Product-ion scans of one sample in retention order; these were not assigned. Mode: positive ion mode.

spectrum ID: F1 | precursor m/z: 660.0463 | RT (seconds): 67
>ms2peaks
106.9592;316
122.9364;224
174.9480;153
180.9084;218
190.9240;198
196.8892;133
226.9736;709
232.9298;148
242.9475;999
244.9471;163
248.9099;249
258.9241;227
259.9271;147
272.9678;197
300.9304;188
304.9211;139
316.9021;309
318.8975;126
322.8606;194
362.9497;195
408.9536;125
446.9266;129

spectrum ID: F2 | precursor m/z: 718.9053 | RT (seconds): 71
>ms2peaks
106.9589;115
122.9345;103
158.9791;61
174.9536;152
190.9282;21
226.9710;414
242.9465;999
243.9509;47
244.9444;89
258.9225;81
260.9203;25
274.8975;24
310.9391;85
362.9592;76
378.9341;147
394.9151;24
430.9550;47
446.9263;51

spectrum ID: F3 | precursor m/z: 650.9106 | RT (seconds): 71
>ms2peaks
106.9593;231
122.9350;102
158.9771;116
174.9525;331
176.9474;32
226.9711;439
242.9464;999
243.9507;49
244.9469;88
258.9228;117
310.9389;40
362.9639;30
378.9338;93
430.9519;43
446.9320;30

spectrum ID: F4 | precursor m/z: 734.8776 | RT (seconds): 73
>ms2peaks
106.9592;115
122.9353;192
124.9312;38
158.9802;28
174.9533;202
190.9254;111
191.0915;24
226.9717;169
242.9464;999
243.9479;50
244.9426;78
258.9215;671
260.9199;121
274.8983;47
310.9374;82
326.9174;103
362.9653;27
378.9315;171
394.9117;101
430.9530;22
446.9240;78
462.8980;53

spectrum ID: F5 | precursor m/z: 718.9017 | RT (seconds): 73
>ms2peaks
106.9603;84
122.9350;72
158.9783;62
174.9523;165
176.9513;27
190.9305;28
226.9710;419
242.9462;999
243.9491;55
244.9434;87
258.9223;96
260.9177;21
274.8959;27
288.9433;21
310.9416;53
362.9584;74
378.9342;175
394.9125;40
410.8900;24
430.9489;33
446.9285;84

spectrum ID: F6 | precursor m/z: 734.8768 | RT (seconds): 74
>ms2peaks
106.9618;119
122.9348;321
124.9368;49
158.9791;44
174.9525;154
190.9267;157
192.9269;33
226.9723;218
242.9463;999
244.9469;87
258.9223;728
260.9214;95
274.8964;34
310.9409;73
326.9174;127
328.9133;34
362.9606;47
378.9349;194
394.9078;136
430.9587;30
446.9284;74
462.9052;48

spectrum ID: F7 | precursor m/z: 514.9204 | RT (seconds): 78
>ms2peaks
106.9592;649
122.9351;386
124.9331;68
158.9767;270
174.9527;884
176.9509;49
180.9096;41
190.9284;112
191.0916;32
192.9283;36
206.9081;59
212.8625;52
219.1000;50
226.9697;482
235.0735;61
242.9471;999
243.9505;41
244.9545;51
248.9023;38
258.9221;117
274.8952;81
276.8963;43

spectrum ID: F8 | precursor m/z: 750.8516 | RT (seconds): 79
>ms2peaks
106.9610;79
122.9346;524
124.9332;61
158.9828;60
174.9519;203
190.9273;257
219.0990;83
226.9710;170
235.0732;151
236.0842;56
242.9478;574
258.9233;999
260.9205;133
264.0588;54
271.9785;86
274.9004;215
310.9378;54
326.9160;188
328.9168;68
378.9381;72
394.9110;257
462.8970;90

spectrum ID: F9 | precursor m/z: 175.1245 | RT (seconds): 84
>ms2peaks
112.0897;324
115.0980;344
116.0775;94
117.0798;171
119.9482;167
131.1302;122
138.0683;136
138.9643;305
155.0927;97
156.9772;999
157.9771;133
158.0925;112
159.1043;90
173.1321;110

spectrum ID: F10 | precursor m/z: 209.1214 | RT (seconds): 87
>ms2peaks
95.0700;69
96.0742;33
104.0585;32
108.0634;54
110.0806;999
121.0479;41
123.0637;36
130.1092;37
135.1103;47
136.0978;388
138.0768;34
138.1135;35
148.0979;54
158.9864;35
163.0059;33
164.0942;38
166.0729;70
170.9722;32
175.1367;33
181.1194;168
192.0930;140
209.1225;286

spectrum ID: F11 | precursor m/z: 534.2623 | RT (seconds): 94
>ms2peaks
102.0628;274
129.0761;745
147.0879;354
157.0744;211
163.0840;317
173.0693;180
174.1012;257
195.0926;177
202.0970;309
212.1221;259
223.0899;197
240.1180;999
241.1014;224
258.1273;380
259.1291;193
260.1133;365
277.1366;241
325.1404;224
337.1457;197
354.1681;270
372.1807;227
396.1868;231

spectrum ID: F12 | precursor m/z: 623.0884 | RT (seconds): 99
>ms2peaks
289.9699;50
291.9643;45
331.9830;131
351.9886;59
353.9894;37
374.0009;44
394.0062;168
396.0047;46
414.0147;100
416.0099;102
417.0000;36
456.0262;186
458.0275;35
476.0361;177
478.0306;332
479.0368;58
540.0542;888
541.0581;116
558.0665;276
623.0880;999

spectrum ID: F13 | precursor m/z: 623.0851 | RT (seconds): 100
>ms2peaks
126.0025;40
269.9611;44
287.9726;42
289.9702;47
311.9752;33
331.9832;95
351.9908;95
353.9841;37
394.0037;178
395.9988;40
414.0102;85
416.0080;64
456.0280;169
458.0231;51
476.0359;189
478.0314;292
479.0319;34
540.0543;770
541.0592;122
558.0654;221
559.0677;33
623.0876;999

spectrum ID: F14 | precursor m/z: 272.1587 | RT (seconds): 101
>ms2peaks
110.0782;145
113.0802;62
116.0783;78
118.0948;68
124.0857;54
125.0828;326
141.1164;119
143.0617;54
152.0891;67
153.0779;999
154.0776;75
156.0884;51
167.0973;89
185.1046;117
195.0917;860
196.1049;61
202.9846;74
211.1438;49
213.1041;813
214.1150;111
255.1291;66
272.1599;231

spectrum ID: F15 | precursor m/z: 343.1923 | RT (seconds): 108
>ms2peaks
127.0974;999
128.0988;112
153.0852;24
155.0931;270
156.1003;78
161.0750;23
180.1300;25
181.1111;31
189.1036;354
190.1049;41
193.1270;22
200.1628;23
209.1084;35
211.0889;38
211.1231;30
212.1198;26
215.1347;34
254.2346;25
284.1438;23
286.1675;68
326.1667;38
343.1965;34

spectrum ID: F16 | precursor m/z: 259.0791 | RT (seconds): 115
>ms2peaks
99.0177;42
127.0429;391
128.0526;50
132.0832;61
138.0697;46
141.0591;92
164.0691;55
173.0599;46
177.0727;45
187.1241;43
191.1002;107
201.0601;50
201.0869;43
202.0895;999
203.0990;110
204.0719;48
206.0859;178
215.0434;57
218.0900;60
219.0893;72
220.1019;127
223.1261;57

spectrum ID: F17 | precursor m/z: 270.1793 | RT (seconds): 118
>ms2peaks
110.0827;148
121.0969;50
122.0746;71
123.0692;98
126.9885;57
141.0724;93
148.0843;66
152.0201;51
153.0476;60
165.1150;197
166.1198;98
177.1111;52
180.1324;74
183.1322;165
197.1229;54
210.1402;309
211.1298;999
212.1298;193
235.0329;55
236.1320;71
253.1465;81
270.1790;337

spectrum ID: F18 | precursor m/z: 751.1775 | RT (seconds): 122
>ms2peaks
130.0966;999
131.0996;58
145.1397;21
249.1242;21
286.1715;32
308.1475;32
322.7983;22
343.2021;37
356.9621;30
365.1708;42
365.2079;21
366.1830;30
416.0053;27
436.9788;20
454.9148;24
457.8128;21
516.1656;21
520.0803;20
521.0576;23
622.0847;993
623.0858;180
624.0714;30

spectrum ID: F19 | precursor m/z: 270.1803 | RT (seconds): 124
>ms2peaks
98.0679;70
110.0796;77
120.0908;56
123.0661;24
137.1180;21
141.0775;147
156.0859;23
164.1314;77
165.1163;254
166.1208;29
182.1414;79
183.1287;416
184.1271;30
193.1162;21
210.1416;279
211.1257;999
212.1284;139
236.1238;99
253.1493;46
270.1791;301

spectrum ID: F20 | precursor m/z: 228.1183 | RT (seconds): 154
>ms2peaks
114.0696;34
123.0656;26
123.0911;46
123.9565;28
124.0089;24
125.0798;43
129.0499;28
139.0629;31
141.0776;999
142.0809;82
148.9264;29
156.1172;30
169.0748;188
182.1076;60
184.9779;23
196.0803;25
202.9830;33
204.9829;25
210.0912;23
211.0885;333
212.0879;51
213.0975;28

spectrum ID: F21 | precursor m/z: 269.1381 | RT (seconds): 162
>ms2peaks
98.0668;68
107.0589;36
109.0594;62
109.0758;110
110.0790;181
116.0933;49
118.0768;36
119.0412;45
119.0592;232
120.0560;40
129.1222;52
130.0438;44
136.0879;999
137.0865;97
155.0156;39
165.1175;48
168.1339;37
178.0147;53
203.9499;42
210.0247;36
211.1251;171
212.1299;37

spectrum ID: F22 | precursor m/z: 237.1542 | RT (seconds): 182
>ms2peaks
109.0722;61
110.0820;999
111.0801;95
120.0626;82
138.0852;57
155.1091;50
162.1073;65
164.1322;326
166.0748;194
167.0916;59
168.9951;48
174.9879;59
176.0458;47
176.1306;49
209.1595;217
218.1167;50
220.1255;136
235.1412;46
237.1545;474

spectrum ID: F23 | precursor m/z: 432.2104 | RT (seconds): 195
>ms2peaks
129.1138;41
132.1125;57
145.0725;151
145.1037;36
157.0773;34
166.1098;33
169.1154;52
173.0712;150
174.0743;59
178.0670;37
184.0817;32
189.1032;999
190.1085;49
199.0869;52
213.1057;32
216.1211;35
231.0845;31
258.1787;38
290.0016;36
319.1703;37
319.3493;33
357.1772;31

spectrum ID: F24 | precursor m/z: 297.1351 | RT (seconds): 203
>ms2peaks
107.0817;73
109.1142;67
119.0617;109
120.0964;82
121.0705;138
136.0863;999
137.0847;98
138.0910;54
147.0656;59
148.0836;68
165.0615;56
166.9624;65
182.9828;52
201.9740;58
202.8895;73
209.0792;46
242.9642;50
253.0033;46

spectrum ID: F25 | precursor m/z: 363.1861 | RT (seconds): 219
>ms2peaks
119.0589;242
121.0737;39
123.0544;351
124.0611;41
133.0281;39
133.0987;38
136.0880;999
137.0912;163
138.0943;39
147.0555;148
165.0704;663
166.0709;58
167.0477;45
182.0977;481
183.1024;48
208.9804;41
218.1105;61
227.0143;40
255.0386;37
263.1126;95
272.1512;52
283.2860;42

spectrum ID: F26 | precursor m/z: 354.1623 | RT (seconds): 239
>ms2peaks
119.0593;154
127.0602;52
136.0870;999
137.0907;120
155.0985;52
157.1226;45
163.0132;40
163.9884;47
166.0086;53
166.0833;39
168.0888;34
177.0353;38
188.0894;55
191.0927;62
192.0873;38
206.1028;38
207.1384;39
216.0842;36
226.1469;44
233.1236;50
236.1168;34
263.0422;41

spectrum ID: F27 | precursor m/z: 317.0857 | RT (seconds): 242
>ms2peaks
129.0330;539
136.9335;158
137.0377;98
147.0464;527
149.0728;88
154.9442;142
165.0566;999
172.0330;57
172.9636;120
183.0691;472
184.0686;119
187.1207;76
190.9721;325
208.9790;168
227.0066;247
227.0692;63
229.0055;73
245.0218;812
247.0168;64
263.0352;879
264.0413;131
265.0197;55

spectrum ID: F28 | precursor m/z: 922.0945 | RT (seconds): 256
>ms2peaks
196.9745;45
218.9571;31
234.9304;41
332.9093;94
349.1582;34
350.9297;156
383.1093;36
414.9451;26
430.9014;442
431.9071;31
448.9073;73
490.2516;34
528.8781;113
531.1827;28
534.9086;26
907.4644;27
922.0903;999

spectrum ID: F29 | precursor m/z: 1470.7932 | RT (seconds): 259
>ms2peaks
187.0783;36
196.9783;898
294.9658;879
295.9772;36
392.9478;999
394.9530;44
490.9366;911
492.9382;82
588.9214;524
589.9454;43
686.9130;306
688.8950;49
772.9064;28
784.8781;214
882.8058;44
882.9055;80
883.8737;38
884.9162;37
980.8386;86
1078.8407;47
1274.7972;37
1470.8141;28

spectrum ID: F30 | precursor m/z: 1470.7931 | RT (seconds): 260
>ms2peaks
98.9917;56
196.9773;999
198.9861;38
220.0316;24
294.9618;752
296.9749;48
392.8930;29
392.9502;963
394.9539;73
490.9373;779
492.9405;37
588.9222;617
686.9048;312
688.8959;24
784.8787;161
822.8445;27
882.8945;75
980.8618;75
1078.8553;58
1080.8420;26
1176.8489;46
1274.8109;24

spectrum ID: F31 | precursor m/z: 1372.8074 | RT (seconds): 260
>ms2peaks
98.9439;27
98.9908;41
187.0917;20
196.9783;562
198.9809;44
294.9265;46
294.9622;857
392.9504;999
394.9542;27
409.9789;24
474.2215;24
490.8728;22
490.9341;812
588.9224;413
686.9033;139
784.1412;24
784.3745;25
784.8959;177
882.8828;57
883.8860;22
980.8310;51
980.8815;37

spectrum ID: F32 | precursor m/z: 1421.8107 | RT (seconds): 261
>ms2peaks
98.9969;97
101.0024;42
196.9786;999
294.9634;921
392.9534;925
394.9612;98
490.9317;424
543.8660;68
588.9193;376
641.8131;51
641.8434;49
686.9103;341
688.9265;43
732.8923;42
784.8418;47
784.9124;220
786.8887;44
882.8197;60
882.8837;106
980.8530;80
980.8934;77
1078.8419;101

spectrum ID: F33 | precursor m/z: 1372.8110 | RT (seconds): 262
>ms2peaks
98.9953;61
196.9784;876
294.9649;932
296.0439;32
296.9726;64
392.9508;909
394.9538;39
432.1601;29
474.0635;30
490.9362;999
491.0553;29
492.9394;87
588.9235;602
590.9286;40
686.9041;384
687.0792;28
784.8865;152
882.8758;101
884.8937;41
980.8780;93
1176.8564;28
1274.8583;28

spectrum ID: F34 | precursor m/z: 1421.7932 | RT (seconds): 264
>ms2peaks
98.9919;95
196.9783;932
271.9520;29
294.9636;979
296.9706;34
392.6993;29
392.9487;999
445.8669;37
490.9356;551
492.9416;42
588.9235;407
590.9201;58
592.9311;30
641.8378;39
686.9016;333
687.9344;46
689.1500;30
784.8981;323
882.8680;227
980.8665;146
1078.8367;59
1274.8042;31

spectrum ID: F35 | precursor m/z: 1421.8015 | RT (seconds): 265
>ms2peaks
98.9962;40
196.9782;999
197.0358;34
294.9649;820
296.9845;38
392.9507;910
445.8733;30
490.9386;484
492.9593;47
536.8560;31
588.9203;404
590.9324;42
641.8303;31
686.9130;316
767.0158;27
784.9001;132
882.8770;156
884.8686;27
980.8848;85
1078.7908;36
1176.8444;40
1274.8210;38

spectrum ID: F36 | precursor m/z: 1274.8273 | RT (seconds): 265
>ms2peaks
98.9953;22
145.0679;25
196.9786;395
294.9650;761
295.9741;25
296.9664;44
297.0384;22
392.9518;999
490.9340;416
588.9255;209
686.9117;35
784.8866;21

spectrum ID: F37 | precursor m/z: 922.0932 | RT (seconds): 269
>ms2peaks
126.0662;33
136.9489;31
142.9624;31
235.1144;27
332.9275;94
350.9261;89
352.9394;28
368.9356;42
389.0451;29
430.9003;573
432.2844;46
432.9122;29
436.9068;44
528.8862;35
917.4620;29
922.0889;999

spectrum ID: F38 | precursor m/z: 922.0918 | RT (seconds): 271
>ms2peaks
235.9771;40
270.9503;48
332.2406;68
332.9088;56
350.9305;248
368.9428;37
416.8979;40
430.9047;294
433.1478;42
436.8550;45
448.9135;51
499.2584;37
528.8791;100
530.8852;39
790.0379;41
922.0905;999

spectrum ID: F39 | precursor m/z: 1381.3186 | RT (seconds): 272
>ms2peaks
98.9894;54
196.9791;999
218.9645;77
294.9590;462
392.9496;461
394.9642;56
409.9652;61
414.9444;132
490.9338;153
498.9257;65
507.9541;51
588.9180;233
605.9470;327
686.9050;106
703.9290;52
703.9637;91
708.9400;65
712.8470;64
784.8932;164
882.8793;77
899.8767;56
980.8693;69

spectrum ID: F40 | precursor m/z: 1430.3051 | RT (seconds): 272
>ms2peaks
98.9928;73
196.9782;999
198.9765;41
214.0072;59
294.9626;396
311.9945;74
316.9449;45
392.9481;339
393.9578;39
414.9378;66
490.9359;174
507.9655;155
588.9198;211
605.9330;47
610.9023;43
648.8563;46
686.8988;109
703.9547;38
808.7999;41
882.8717;78
904.8697;81
1291.8458;46

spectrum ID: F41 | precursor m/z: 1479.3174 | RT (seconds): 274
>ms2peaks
98.9960;66
196.9794;999
201.1016;85
228.0461;107
294.9603;610
392.9498;585
414.9412;67
490.9316;94
507.9496;120
588.9237;123
605.9395;146
610.8754;112
686.9197;110
703.9280;113
708.8823;71
784.8908;92
801.9319;76
806.8557;100
882.9203;71
899.8829;70
997.8710;85
1095.8805;69

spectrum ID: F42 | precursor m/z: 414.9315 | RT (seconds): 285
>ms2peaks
120.9769;999
130.0621;42
138.9975;50
141.1005;35
207.0390;58
218.9377;48
218.9632;77
240.1185;34
250.9154;30
254.9784;106
256.9644;65
273.1766;48
282.8703;31
318.9162;111
333.2073;37
334.9430;34
336.9485;73

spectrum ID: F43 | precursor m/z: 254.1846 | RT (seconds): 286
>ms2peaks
98.0692;170
98.0952;88
99.0767;77
118.9246;53
125.0825;99
149.0762;60
149.1171;44
153.0772;46
154.0861;45
166.1534;129
167.1354;480
168.1358;62
176.9763;97
177.1150;95
185.1104;62
194.0038;52
194.1438;405
195.1288;999
196.1333;72
220.1163;55
220.9367;55
254.1871;196

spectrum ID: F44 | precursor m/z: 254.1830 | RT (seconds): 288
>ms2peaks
97.0843;59
98.0650;54
108.0766;26
122.1090;80
125.0861;103
126.0874;37
129.0738;35
150.0709;33
155.0984;50
164.0989;33
166.1481;45
167.1316;441
168.1325;66
175.9985;31
181.0244;39
194.1444;419
194.9878;62
195.1293;999
196.0478;43
196.1285;74
220.1268;63
254.1853;155

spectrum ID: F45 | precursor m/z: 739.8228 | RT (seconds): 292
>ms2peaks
250.0365;80
252.9417;42
267.8967;31
270.9450;30
285.9297;41
285.9721;43
347.8798;261
363.8956;42
365.8921;999
366.9061;61
367.9066;90
368.9066;79
369.2218;33
416.9039;70
425.4582;34
443.8794;32
445.8745;463
447.8655;76
448.8823;31
449.5096;28

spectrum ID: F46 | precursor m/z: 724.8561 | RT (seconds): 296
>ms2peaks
136.9506;31
218.9594;24
234.9232;32
252.9391;100
270.9587;144
288.9565;34
320.9632;39
332.8631;59
332.9147;332
336.8875;22
350.9256;999
352.9091;23
365.9075;21
368.9400;73
416.9026;26
430.9021;236
448.8979;20
495.7607;21
518.0517;23
587.7398;29
630.3252;22
686.0563;25

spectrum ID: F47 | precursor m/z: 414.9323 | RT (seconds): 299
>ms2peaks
116.0801;66
120.9770;999
130.0576;99
138.9908;161
155.0905;52
171.0834;62
172.0859;55
212.1227;84
218.9588;117
233.0818;62
238.9503;140
240.1214;68
245.1413;57
246.1433;54
254.1356;57
256.9604;292
258.1729;67
301.1555;50
315.1779;52
318.9256;170
336.9410;127
380.2062;56

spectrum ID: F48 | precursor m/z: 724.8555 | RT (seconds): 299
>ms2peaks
146.1740;33
211.2087;34
252.9413;131
259.1201;39
269.9214;39
270.9518;349
332.8655;47
332.9121;253
332.9633;51
350.8718;47
350.9275;999
351.9166;77
354.9252;33
365.9013;34
368.9411;82
416.8956;39
428.9595;34
430.8997;297
432.8934;35
435.0217;48
448.9203;37
555.2993;35

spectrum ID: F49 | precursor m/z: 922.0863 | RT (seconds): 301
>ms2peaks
218.9611;53
240.9379;48
278.8987;33
350.9087;60
364.7393;65
430.8976;256
436.9120;35
443.8530;47
575.2762;47
619.6267;43
790.0486;41
922.0988;999

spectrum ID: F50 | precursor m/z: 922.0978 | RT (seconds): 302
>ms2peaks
142.9572;59
235.9848;52
350.9278;142
352.9536;34
414.9300;41
416.8983;88
430.2380;48
430.8719;104
435.0270;43
445.0114;34
445.8399;36
530.0020;40
534.2348;48
565.9260;42
591.3255;35
689.2305;42
922.0989;999

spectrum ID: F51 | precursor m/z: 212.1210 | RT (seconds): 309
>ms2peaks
125.0811;999
126.0836;202
127.0947;88
153.0778;200
155.0836;76
156.9617;70
166.9593;59
171.0863;65
172.9632;55
177.1073;63
183.1688;130
195.0910;215
202.9807;80

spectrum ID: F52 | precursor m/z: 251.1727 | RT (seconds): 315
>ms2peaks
110.0796;999
111.0843;69
122.0820;58
125.1181;79
135.0882;69
136.0910;65
138.0853;56
141.0334;73
164.1218;81
166.0773;160
166.9562;60
167.1378;58
178.1490;556
190.1521;123
206.1456;54
220.1335;54
223.1714;111
233.0946;55
233.1597;106
234.1444;90
235.1412;61
251.1726;263

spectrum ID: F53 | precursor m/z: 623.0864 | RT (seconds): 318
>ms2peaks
269.9610;35
287.9731;38
289.9698;58
290.9527;37
311.9728;37
331.9840;103
351.9922;66
353.9865;51
373.9989;51
394.0064;215
396.0004;36
414.0149;126
416.0094;120
456.0281;195
458.0234;62
476.0359;200
478.0322;316
479.0339;47
540.0548;895
541.0568;107
558.0661;302
623.0878;999

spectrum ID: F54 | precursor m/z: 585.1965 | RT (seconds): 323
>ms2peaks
98.0393;34
98.9947;267
109.0382;225
113.0807;48
127.0500;811
207.0216;271
211.9764;44
225.0350;999
225.1522;35
227.0411;80
243.0472;381
243.1226;34
285.0875;42
289.9615;35
301.1418;37
308.0008;46
342.8815;34
405.1122;75
414.0173;43
456.0226;60
558.0611;142
559.0881;39

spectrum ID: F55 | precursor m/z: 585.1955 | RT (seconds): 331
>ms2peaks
98.9926;163
109.0370;71
127.0502;999
128.0546;43
129.0506;22
155.0957;35
171.0278;62
207.0267;182
208.0317;32
225.0361;854
226.0393;116
227.0396;32
243.0488;337
244.0573;42
261.0603;24
405.0825;30
405.1158;35
476.0397;20
558.0784;48

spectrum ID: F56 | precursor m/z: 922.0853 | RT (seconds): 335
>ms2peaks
225.0308;100
251.1841;88
337.9386;59
389.1580;63
401.1551;54
405.1218;56
407.9670;64
439.2893;74
445.1181;63
452.1488;56
479.1668;81
569.1533;67
585.2410;70
601.9037;68
607.1671;63
624.0586;63
627.1537;54
629.1649;71
633.0997;80
655.1083;64
826.9637;61
922.0912;999

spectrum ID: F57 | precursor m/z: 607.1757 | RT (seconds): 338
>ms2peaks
203.0725;47
218.9948;36
247.0154;94
265.0329;138
281.0352;34
283.0445;45
289.0266;53
346.1389;35
365.1305;80
393.9154;41
394.1793;38
409.0893;69
410.1436;36
427.0974;225
428.0926;50
437.8880;34
445.1094;999
446.1219;188
589.1754;45
590.1748;38
592.8103;36
607.1774;271

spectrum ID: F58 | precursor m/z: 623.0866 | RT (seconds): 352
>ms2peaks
269.9599;40
287.9725;42
289.9682;62
290.9531;39
291.9657;43
331.9824;91
333.9791;46
351.9905;78
353.9876;46
374.0012;38
394.0055;228
414.0132;147
416.0084;122
456.0261;176
458.0206;54
476.0349;220
478.0314;355
479.0284;44
540.0533;884
541.0540;121
558.0653;301
623.0855;999

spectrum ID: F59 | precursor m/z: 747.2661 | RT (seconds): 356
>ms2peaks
98.9925;120
109.0309;38
109.0580;41
127.0499;617
141.0103;44
207.0210;128
225.0350;999
226.0317;35
227.0402;42
243.0479;519
251.1655;84
261.0619;97
358.2021;35
387.1044;62
405.1146;192
434.0133;54
463.4641;41
464.0838;34
482.0403;34
484.7951;50
519.1559;63
622.0686;52

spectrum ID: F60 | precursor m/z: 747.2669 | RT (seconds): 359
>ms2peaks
98.9914;223
108.9957;28
109.0380;97
127.0501;514
128.0549;60
128.0815;31
145.0650;33
171.0258;54
195.0936;30
206.8878;29
207.0242;167
225.0355;999
226.0331;31
243.0500;571
244.0499;76
251.1703;59
344.1001;35
405.1163;242
436.2217;35
445.1068;31
455.1117;31
623.1479;27

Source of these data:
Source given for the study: Colostethus panamansis
Instrument: maXis
Setting: dorsal skin
Extract: ethyl acetate
Medium: R2A broth
Dataset: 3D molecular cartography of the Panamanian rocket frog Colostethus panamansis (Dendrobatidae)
